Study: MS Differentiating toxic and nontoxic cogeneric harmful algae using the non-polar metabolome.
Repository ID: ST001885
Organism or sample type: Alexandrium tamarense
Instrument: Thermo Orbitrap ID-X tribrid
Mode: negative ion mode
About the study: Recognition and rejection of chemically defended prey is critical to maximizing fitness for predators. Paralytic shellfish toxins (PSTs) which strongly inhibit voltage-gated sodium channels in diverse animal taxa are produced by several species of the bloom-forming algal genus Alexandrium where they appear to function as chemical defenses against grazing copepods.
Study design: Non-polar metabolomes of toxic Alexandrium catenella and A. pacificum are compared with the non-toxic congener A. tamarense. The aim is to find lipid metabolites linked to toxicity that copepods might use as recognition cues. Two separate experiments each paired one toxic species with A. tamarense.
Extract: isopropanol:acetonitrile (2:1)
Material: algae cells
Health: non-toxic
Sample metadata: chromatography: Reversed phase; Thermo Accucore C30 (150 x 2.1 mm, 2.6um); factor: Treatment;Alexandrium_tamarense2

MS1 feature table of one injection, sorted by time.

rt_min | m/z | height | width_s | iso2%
0.87 | 337.124 | 4.0e5 | 9 | -
0.87 | 685.344 | 3.9e5 | 9 | -
0.87 | 407.166 | 3.8e5 | 7 | -
0.87 | 479.187 | 3.5e5 | 5 | -
0.87 | 565.278 | 3.4e5 | 8 | -
0.87 | 619.297 | 3.0e5 | 2 | -
0.88 | 355.176 | 1.1e6 | 9 | -
0.88 | 507.238 | 1.0e6 | 7 | -
0.88 | 271.156 | 9.2e5 | 8 | -
0.88 | 311.150 | 8.7e5 | 7 | -
0.88 | 243.124 | 8.2e5 | 7 | -
0.88 | 395.148 | 8.2e5 | 9 | -
0.88 | 481.185 | 7.8e5 | 8 | -
0.88 | 435.216 | 7.2e5 | 8 | -
0.88 | 517.230 | 7.0e5 | 8 | -
0.88 | 287.150 | 6.7e5 | 8 | -
0.88 | 227.129 | 6.6e5 | 9 | -
0.88 | 321.147 | 6.0e5 | 5 | -
0.88 | 579.257 | 5.8e5 | 8 | -
0.88 | 519.246 | 5.6e5 | 9 | -
0.88 | 537.248 | 5.3e5 | 8 | -
0.88 | 389.218 | 5.2e5 | 9 | -
0.88 | 393.150 | 5.2e5 | 6 | -
0.88 | 441.177 | 5.2e5 | 7 | -
0.88 | 323.150 | 5.1e5 | 8 | -
0.88 | 363.202 | 5.0e5 | 3 | -
0.88 | 673.344 | 4.9e5 | 9 | -
0.88 | 559.239 | 3.9e5 | 8 | -
0.88 | 437.218 | 3.8e5 | 11 | -
0.88 | 561.255 | 3.4e5 | 9 | -
0.89 | 431.229 | 1.2e6 | 10 | -
0.89 | 441.213 | 1.2e6 | 9 | -
0.89 | 283.155 | 1.1e6 | 8 | -
0.89 | 515.251 | 1.1e6 | 12 | -
0.89 | 413.182 | 1.1e6 | 9 | -
0.89 | 447.224 | 1.0e6 | 8 | -
0.89 | 501.235 | 9.6e5 | 10 | -
0.89 | 521.217 | 9.5e5 | 8 | -
0.89 | 385.150 | 8.9e5 | 7 | -
0.89 | 531.246 | 8.5e5 | 9 | -
0.89 | 491.243 | 8.0e5 | 7 | -
0.89 | 359.207 | 7.8e5 | 11 | -
0.89 | 477.235 | 7.7e5 | 7 | -
0.89 | 367.176 | 7.2e5 | 10 | -
0.89 | 561.291 | 7.0e5 | 9 | -
0.89 | 419.184 | 7.0e5 | 8 | -
0.89 | 645.313 | 6.9e5 | 7 | -
0.89 | 557.260 | 6.8e5 | 12 | -
0.89 | 467.229 | 6.3e5 | 12 | -
0.89 | 631.333 | 6.2e5 | 11 | -
0.89 | 519.201 | 6.2e5 | 9 | -
0.89 | 209.085 | 6.1e5 | 6 | -
0.89 | 309.135 | 5.9e5 | 12 | -
0.89 | 391.189 | 5.8e5 | 9 | -
0.89 | 381.192 | 5.8e5 | 13 | -
0.89 | 447.188 | 5.6e5 | 8 | -
0.89 | 465.154 | 5.6e5 | 7 | -
0.89 | 573.255 | 5.6e5 | 9 | -
0.89 | 509.253 | 5.4e5 | 6 | -
0.89 | 289.130 | 5.4e5 | 8 | -
0.89 | 351.158 | 5.3e5 | 7 | -
0.89 | 519.238 | 5.0e5 | 8 | -
0.89 | 563.262 | 4.8e5 | 7 | -
0.89 | 551.228 | 4.8e5 | 9 | -
0.89 | 405.177 | 4.7e5 | 6 | -
0.89 | 589.323 | 4.6e5 | 10 | -
0.89 | 599.270 | 4.4e5 | 9 | -
0.89 | 432.196 | 4.4e5 | 6 | -
0.89 | 394.172 | 4.3e5 | 7 | -
0.89 | 505.266 | 4.3e5 | 12 | -
0.89 | 593.237 | 4.3e5 | 5 | -
0.89 | 661.340 | 4.2e5 | 5 | -
0.89 | 381.168 | 4.2e5 | 8 | -
0.89 | 195.103 | 4.2e5 | 7 | -
0.89 | 295.155 | 4.1e5 | 7 | -
0.89 | 617.281 | 4.0e5 | 9 | -
0.89 | 525.248 | 3.9e5 | 4 | -
0.89 | 479.242 | 3.9e5 | 4 | -
0.89 | 409.200 | 3.9e5 | 6 | -
0.89 | 187.097 | 3.7e5 | 6 | -
0.89 | 419.229 | 3.6e5 | 10 | -
0.89 | 577.286 | 3.4e5 | 10 | -
0.89 | 591.302 | 3.2e5 | 12 | -
0.89 | 517.267 | 1.2e6 | 10 | -
0.89 | 471.224 | 1.2e6 | 9 | -
0.89 | 399.202 | 1.2e6 | 11 | -
0.89 | 469.245 | 1.2e6 | 9 | -
0.89 | 397.187 | 1.2e6 | 8 | -
0.89 | 485.240 | 1.1e6 | 12 | -
0.89 | 455.229 | 1.1e6 | 10 | -
0.89 | 503.251 | 1.1e6 | 10 | -
0.89 | 315.181 | 1.1e6 | 8 | -
0.89 | 215.129 | 1.0e6 | 5 | -
0.89 | 499.256 | 1.0e6 | 12 | -
0.89 | 427.198 | 1.0e6 | 9 | -
0.89 | 545.262 | 9.6e5 | 7 | -
0.89 | 653.427 | 9.6e5 | 7 | -
0.89 | 573.291 | 9.3e5 | 12 | -
0.89 | 483.261 | 9.1e5 | 14 | -
0.89 | 461.240 | 9.1e5 | 9 | -
0.89 | 493.222 | 9.0e5 | 8 | -
0.89 | 557.296 | 8.9e5 | 15 | -
0.89 | 425.218 | 8.5e5 | 15 | -
0.89 | 559.275 | 8.4e5 | 13 | -
0.89 | 575.270 | 8.3e5 | 8 | -
0.89 | 339.181 | 8.3e5 | 12 | -
0.89 | 571.276 | 8.1e5 | 12 | -
0.89 | 269.140 | 8.0e5 | 8 | -
0.89 | 301.166 | 7.8e5 | 9 | -
0.89 | 325.166 | 7.7e5 | 10 | -
0.89 | 533.262 | 7.6e5 | 10 | -
0.89 | 459.260 | 7.4e5 | 13 | -
0.89 | 545.298 | 7.1e5 | 14 | -
0.89 | 531.282 | 6.9e5 | 13 | -
0.89 | 303.109 | 6.9e5 | 8 | -
0.89 | 497.240 | 6.8e5 | 11 | -
0.89 | 509.217 | 6.8e5 | 8 | -
0.89 | 375.202 | 6.7e5 | 7 | -
0.89 | 377.173 | 6.7e5 | 8 | -
0.89 | 615.302 | 6.5e5 | 12 | -
0.89 | 483.224 | 6.4e5 | 11 | -
0.89 | 599.307 | 6.2e5 | 15 | -
0.89 | 585.291 | 5.8e5 | 13 | -
0.89 | 395.208 | 5.8e5 | 10 | -
0.89 | 323.186 | 5.6e5 | 11 | -
0.89 | 347.171 | 5.5e5 | 7 | -
0.89 | 617.318 | 5.4e5 | 12 | -
0.89 | 425.182 | 5.3e5 | 9 | -
0.89 | 447.216 | 5.2e5 | 7 | -
0.89 | 451.192 | 5.1e5 | 6 | -
0.89 | 449.232 | 4.9e5 | 7 | -
0.89 | 583.312 | 4.8e5 | 17 | -
0.89 | 281.140 | 4.7e5 | 9 | -
0.89 | 583.276 | 4.7e5 | 8 | -
0.89 | 613.323 | 4.6e5 | 19 | -
0.89 | 485.203 | 4.6e5 | 9 | -
0.89 | 627.302 | 4.5e5 | 10 | -
0.89 | 641.318 | 4.5e5 | 11 | -
0.89 | 605.281 | 4.4e5 | 4 | -
0.89 | 657.313 | 4.3e5 | 8 | -
0.89 | 489.227 | 4.3e5 | 11 | -
0.89 | 511.219 | 4.2e5 | 6 | -
0.89 | 633.312 | 4.1e5 | 12 | -
0.89 | 463.219 | 3.9e5 | 6 | -
0.89 | 671.328 | 3.7e5 | 14 | -
0.89 | 493.258 | 3.6e5 | 4 | -
0.90 | 383.171 | 1.1e6 | 8 | -
0.90 | 319.095 | 1.0e6 | 7 | -
0.90 | 445.245 | 9.6e5 | 14 | -
0.90 | 529.267 | 9.2e5 | 12 | -
0.90 | 353.197 | 8.3e5 | 13 | -
0.90 | 345.191 | 7.8e5 | 5 | -
0.90 | 259.156 | 7.7e5 | 8 | -
0.90 | 589.286 | 7.5e5 | 11 | -
0.90 | 367.212 | 7.1e5 | 16 | -
0.90 | 475.256 | 6.7e5 | 11 | -
0.90 | 575.307 | 6.2e5 | 11 | -
0.90 | 465.227 | 5.9e5 | 7 | -
0.90 | 525.272 | 5.8e5 | 14 | -
0.90 | 273.171 | 5.7e5 | 6 | -
0.90 | 603.302 | 5.6e5 | 11 | -
0.90 | 239.129 | 4.8e5 | 8 | -
0.90 | 521.253 | 4.5e5 | 10 | -
0.90 | 659.328 | 4.3e5 | 7 | -
0.90 | 547.277 | 4.2e5 | 11 | -
0.90 | 395.171 | 4.1e5 | 6 | -
0.90 | 525.235 | 3.9e5 | 9 | -
0.90 | 423.203 | 3.5e5 | 9 | -
0.90 | 603.338 | 3.2e5 | 12 | -
0.91 | 327.181 | 1.2e6 | 8 | -
0.91 | 501.271 | 9.8e5 | 14 | -
0.91 | 587.307 | 6.4e5 | 13 | -
0.91 | 439.198 | 5.7e5 | 8 | -
0.91 | 253.145 | 5.6e5 | 7 | -
0.91 | 549.249 | 5.2e5 | 9 | -
0.91 | 503.287 | 4.9e5 | 10 | -
0.91 | 509.240 | 4.7e5 | 8 | -
0.91 | 519.282 | 4.5e5 | 9 | -
0.91 | 481.245 | 4.3e5 | 13 | -
0.91 | 267.161 | 4.1e5 | 10 | -
0.91 | 671.365 | 3.2e5 | 18 | -
0.92 | 329.197 | 8.2e5 | 10 | -
0.92 | 439.234 | 7.3e5 | 15 | -
0.92 | 174.956 | 5.9e5 | 23 | -
0.92 | 495.261 | 5.8e5 | 16 | -
0.92 | 629.318 | 5.5e5 | 12 | -
0.92 | 569.296 | 5.2e5 | 14 | -
0.92 | 643.333 | 4.8e5 | 10 | -
0.92 | 553.267 | 4.0e5 | 7 | -
0.92 | 419.221 | 3.5e5 | 13 | -
0.92 | 685.380 | 3.3e5 | 15 | -
0.93 | 229.145 | 1.1e6 | 9 | -
0.93 | 515.287 | 9.0e5 | 16 | -
0.93 | 511.256 | 8.0e5 | 14 | -
0.93 | 601.323 | 6.2e5 | 18 | -
0.93 | 489.271 | 5.9e5 | 13 | -
0.93 | 417.250 | 5.4e5 | 10 | -
0.93 | 456.269 | 3.4e5 | 15 | -
0.93 | 430.253 | 3.1e5 | 12 | -
0.93 | 595.312 | 2.9e5 | 13 | -
0.94 | 471.261 | 1.1e6 | 15 | -
0.94 | 449.150 | 8.1e5 | 8 | -
0.94 | 431.265 | 4.4e5 | 15 | -
0.94 | 493.245 | 4.1e5 | 9 | -
0.94 | 539.251 | 3.1e5 | 7 | -
0.95 | 383.207 | 1.1e6 | 12 | -
0.95 | 387.185 | 9.2e5 | 7 | -
0.95 | 513.272 | 8.9e5 | 15 | -
0.95 | 467.266 | 5.9e5 | 16 | -
0.95 | 629.354 | 4.0e5 | 20 | -
0.95 | 1067.702 | 3.8e5 | 3 | -
0.95 | 442.253 | 3.2e5 | 10 | -
0.95 | 633.349 | 2.1e5 | 4 | -
0.96 | 543.282 | 8.6e5 | 13 | -
0.96 | 497.276 | 6.2e5 | 22 | -
0.96 | 387.239 | 5.7e5 | 14 | -
0.96 | 423.239 | 3.8e5 | 16 | -
0.96 | 673.380 | 2.5e5 | 12 | -
0.96 | 512.259 | 2.4e5 | 4 | -
0.97 | 373.223 | 1.2e6 | 11 | -
0.97 | 694.462 | 1.2e6 | 12 | -
0.97 | 221.082 | 7.8e5 | 7 | -
0.97 | 287.187 | 6.4e5 | 12 | -
0.97 | 559.312 | 5.3e5 | 18 | -
0.97 | 451.234 | 3.4e5 | 12 | -
0.97 | 270.180 | 3.3e5 | 8 | -
0.97 | 365.197 | 2.8e5 | 4 | -
0.97 | 269.122 | 2.8e5 | 3 | -
0.97 | 475.211 | 2.6e5 | 5 | -
0.98 | 429.250 | 1.2e6 | 15 | -
0.98 | 469.281 | 1.1e6 | 20 | -
0.98 | 381.228 | 8.6e5 | 18 | -
0.98 | 453.250 | 7.5e5 | 17 | -
0.98 | 555.281 | 6.5e5 | 14 | -
0.98 | 481.281 | 6.3e5 | 20 | -
0.98 | 337.202 | 4.8e5 | 10 | -
0.98 | 657.349 | 4.0e5 | 13 | -
0.98 | 641.354 | 3.9e5 | 20 | -
0.98 | 428.237 | 3.9e5 | 15 | -
0.98 | 611.307 | 3.7e5 | 11 | -
0.98 | 669.385 | 3.2e5 | 12 | -
0.98 | 699.360 | 2.9e5 | 8 | -
0.98 | 551.288 | 2.9e5 | 8 | -
0.98 | 344.216 | 2.8e5 | 9 | -
0.98 | 561.328 | 2.7e5 | 12 | -
0.98 | 547.269 | 2.5e5 | 8 | -
0.99 | 411.239 | 1.2e6 | 21 | -
0.99 | 455.266 | 1.2e6 | 19 | -
0.99 | 683.429 | 8.6e5 | 14 | -
0.99 | 527.287 | 8.2e5 | 17 | -
0.99 | 541.303 | 7.2e5 | 21 | -
0.99 | 213.150 | 5.5e5 | 8 | -
0.99 | 539.287 | 5.4e5 | 9 | -
0.99 | 472.264 | 3.7e5 | 10 | -
0.99 | 523.292 | 3.3e5 | 15 | -
0.99 | 249.153 | 3.3e5 | 4 | -
0.99 | 717.370 | 2.7e5 | 6 | -
0.99 | 731.386 | 2.6e5 | 3 | -
0.99 | 305.176 | 2.4e5 | 4 | -
0.99 | 689.339 | 2.2e5 | 8 | -
0.99 | 411.185 | 1.9e5 | 3 | -
1.00 | 719.406 | 1.1e6 | 10 | 69
1.00 | 640.331 | 6.4e5 | 5 | -
1.00 | 587.343 | 4.1e5 | 18 | -
1.00 | 652.319 | 3.9e5 | 9 | -
1.00 | 611.343 | 3.9e5 | 18 | -
1.00 | 509.277 | 3.8e5 | 10 | -
1.00 | 1093.763 | 3.6e5 | 4 | -
1.00 | 517.303 | 3.6e5 | 9 | -
1.00 | 627.375 | 3.2e5 | 45 | -
1.00 | 639.338 | 3.0e5 | 10 | -
1.00 | 437.222 | 2.9e5 | 18 | -
1.00 | 465.250 | 2.8e5 | 10 | -
1.00 | 589.334 | 2.8e5 | 4 | -
1.00 | 699.396 | 2.7e5 | 18 | -
1.00 | 558.300 | 2.5e5 | 9 | -
1.00 | 461.232 | 2.4e5 | 8 | -
1.00 | 374.226 | 2.3e5 | 9 | -
1.00 | 445.281 | 2.3e5 | 15 | -
1.00 | 547.314 | 2.2e5 | 2 | -
1.00 | 579.257 | 2.0e5 | 3 | -
1.00 | 546.301 | 1.9e5 | 9 | -
1.01 | 457.281 | 1.2e6 | 22 | -
1.01 | 397.223 | 1.1e6 | 14 | -
1.01 | 441.250 | 1.0e6 | 15 | -
1.01 | 213.056 | 8.6e5 | 6 | -
1.01 | 529.303 | 8.2e5 | 22 | -
1.01 | 395.244 | 7.3e5 | 16 | -
1.01 | 473.276 | 7.0e5 | 14 | -
1.01 | 328.221 | 5.8e5 | 13 | -
1.01 | 487.292 | 5.4e5 | 23 | -
1.01 | 627.338 | 5.2e5 | 11 | -
1.01 | 615.338 | 5.2e5 | 18 | -
1.01 | 599.343 | 4.6e5 | 26 | -
1.01 | 384.247 | 4.4e5 | 22 | -
1.01 | 435.243 | 4.3e5 | 8 | -
1.01 | 531.319 | 4.2e5 | 10 | -
1.01 | 244.164 | 3.3e5 | 4 | -
1.01 | 451.271 | 3.3e5 | 19 | -
1.01 | 500.295 | 2.7e5 | 15 | -
1.01 | 617.354 | 2.3e5 | 16 | -
1.01 | 588.310 | 2.1e5 | 7 | -
1.01 | 725.412 | 1.7e5 | 4 | -
1.01 | 485.276 | 1.1e6 | 18 | -
1.01 | 571.312 | 6.5e5 | 17 | -
1.01 | 585.328 | 5.9e5 | 20 | -
1.01 | 359.244 | 4.9e5 | 12 | -
1.01 | 597.328 | 4.0e5 | 19 | -
1.01 | 351.217 | 3.2e5 | 14 | -
1.01 | 514.311 | 3.0e5 | 19 | -
1.01 | 544.322 | 2.5e5 | 16 | -
1.02 | 443.265 | 1.3e6 | 17 | -
1.02 | 281.176 | 7.7e5 | 9 | -
1.02 | 555.317 | 6.4e5 | 20 | -
1.02 | 391.180 | 5.7e5 | 7 | -
1.02 | 414.258 | 4.8e5 | 17 | -
1.02 | 409.223 | 4.5e5 | 15 | -
1.02 | 553.303 | 4.4e5 | 15 | -
1.02 | 573.327 | 3.6e5 | 16 | -
1.02 | 695.465 | 2.8e5 | 9 | -
1.02 | 416.274 | 2.5e5 | 25 | -
1.02 | 659.328 | 2.2e5 | 6 | -
1.02 | 703.355 | 2.1e5 | 8 | -
1.02 | 463.247 | 1.9e5 | 9 | -
1.03 | 425.255 | 9.8e5 | 20 | -
1.03 | 511.292 | 7.8e5 | 19 | -
1.03 | 401.254 | 6.4e5 | 20 | -
1.03 | 525.308 | 5.9e5 | 23 | -
1.03 | 569.333 | 5.8e5 | 22 | -
1.03 | 435.206 | 4.1e5 | 11 | -
1.03 | 567.317 | 4.0e5 | 19 | -
1.03 | 359.126 | 4.0e5 | 7 | -
1.03 | 227.165 | 3.4e5 | 8 | -
1.03 | 488.296 | 2.7e5 | 10 | -
1.03 | 657.385 | 2.5e5 | 26 | -
1.03 | 530.306 | 2.5e5 | 15 | -
1.03 | 421.223 | 2.2e5 | 12 | -
1.04 | 371.244 | 1.1e6 | 17 | -
1.04 | 471.297 | 9.0e5 | 31 | -
1.04 | 543.319 | 6.4e5 | 23 | -
1.04 | 409.260 | 6.1e5 | 22 | -
1.04 | 515.324 | 4.7e5 | 36 | -
1.04 | 1067.702 | 4.2e5 | 11 | -
1.04 | 159.975 | 4.1e5 | 34 | -
1.04 | 581.333 | 3.2e5 | 20 | -
1.04 | 601.359 | 3.1e5 | 24 | -
1.04 | 287.223 | 3.0e5 | 7 | -
1.04 | 586.331 | 2.4e5 | 12 | -
1.04 | 572.315 | 2.1e5 | 7 | -
1.04 | 623.343 | 2.0e5 | 17 | -
1.05 | 501.308 | 4.9e5 | 23 | -
1.05 | 345.228 | 4.6e5 | 12 | -
1.05 | 437.201 | 4.6e5 | 10 | -
1.05 | 1009.705 | 4.4e5 | 6 | -
1.05 | 545.334 | 3.3e5 | 13 | -
1.05 | 711.396 | 2.0e5 | 17 | -
1.05 | 393.228 | 2.0e5 | 9 | -
1.05 | 631.370 | 1.7e5 | 7 | -
1.06 | 257.176 | 1.1e6 | 9 | -
1.06 | 684.433 | 3.5e5 | 11 | -
1.06 | 643.370 | 3.2e5 | 19 | -
1.06 | 489.263 | 1.8e5 | 4 | -
1.07 | 499.292 | 8.5e5 | 21 | -
1.07 | 1165.651 | 8.2e5 | 6 | -
1.07 | 429.286 | 4.5e5 | 30 | -
1.07 | 493.318 | 3.8e5 | 13 | -
1.07 | 470.285 | 3.3e5 | 18 | -
1.07 | 615.375 | 2.3e5 | 27 | -
1.07 | 214.051 | 2.2e5 | 4 | -
1.07 | 477.290 | 1.9e5 | 4 | -
1.08 | 1113.708 | 1.2e6 | 10 | 33
1.08 | 439.270 | 1.1e6 | 18 | -
1.08 | 293.176 | 7.2e5 | 8 | -
1.08 | 295.192 | 6.4e5 | 11 | -
1.08 | 509.313 | 3.9e5 | 32 | -
1.08 | 370.231 | 3.5e5 | 13 | -
1.08 | 498.280 | 2.7e5 | 13 | -
1.09 | 477.263 | 2.9e5 | 12 | -
1.09 | 377.210 | 2.9e5 | 12 | -
1.09 | 387.286 | 2.7e5 | 5 | -
1.09 | 433.237 | 2.6e5 | 12 | -
1.09 | 421.236 | 2.5e5 | 8 | -
1.10 | 315.218 | 8.2e5 | 10 | -
1.10 | 642.290 | 5.1e5 | 6 | -
1.10 | 398.263 | 4.0e5 | 26 | -
1.10 | 655.338 | 2.3e5 | 6 | -
1.10 | 493.245 | 2.3e5 | 6 | -
1.10 | 517.339 | 2.0e5 | 8 | -
1.10 | 405.241 | 2.0e5 | 7 | -
1.10 | 447.252 | 1.9e5 | 4 | -
1.10 | 699.360 | 1.7e5 | 5 | -
1.11 | 483.297 | 8.8e5 | 30 | -
1.11 | 513.308 | 8.8e5 | 28 | -
1.11 | 361.178 | 3.2e5 | 10 | -
1.11 | 253.181 | 2.0e5 | 14 | -
1.11 | 1115.714 | 1.9e5 | 6 | -
1.12 | 539.324 | 5.2e5 | 31 | -
1.12 | 437.255 | 3.8e5 | 23 | -
1.12 | 387.185 | 2.8e5 | 6 | -
1.12 | 472.300 | 2.6e5 | 20 | -
